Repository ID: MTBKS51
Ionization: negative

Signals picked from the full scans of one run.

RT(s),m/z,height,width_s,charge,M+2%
524,157.864,6.1e0,5,-,-
525,172.830,8.1e0,3,-,-
525,112.988,9.1e0,3,-,-
525,114.930,9.1e0,3,-,-
526,146.936,2.4e1,3,-,-
526,144.925,1.6e1,7,-,-
526,195.831,6.1e0,5,-,-
526,146.890,4.1e0,5,-,-
526,259.869,3.0e0,4,-,-
526,102.948,2.9e1,8,-,-
527,118.993,8.7e0,12,-,-
527,159.870,6.1e0,5,-,-
527,378.794,4.2e0,6,-,-
527,155.859,7.1e0,6,-,-
527,249.150,4.1e0,6,-,-
527,469.805,4.1e0,3,-,-
527,1357.131,2.0e0,5,-,-
528,161.868,8.1e0,7,-,-
528,126.927,6.7e0,4,-,-
528,187.846,6.6e0,5,-,-
528,189.866,6.3e0,5,-,-
528,180.857,6.1e0,3,-,-
528,316.869,2.0e0,4,-,-
529,170.835,6.1e0,6,-,-
529,168.992,4.1e0,3,-,-
530,262.857,1.4e1,3,-,-
530,143.936,3.0e0,5,-,-
530,122.895,7.8e0,2,-,-
530,637.631,2.0e0,3,-,-
530,728.541,2.0e0,5,-,-
531,145.931,1.9e1,4,-,-
531,101.935,1.1e1,5,-,-
531,165.903,5.1e0,4,-,-
531,466.792,2.0e0,4,-,-
531,141.870,7.1e0,3,-,-
531,151.922,5.1e0,3,-,-
532,206.971,1.5e1,5,-,-
532,162.983,9.1e0,7,-,-
532,469.766,6.1e0,3,-,-
532,117.931,2.6e1,15,-,-
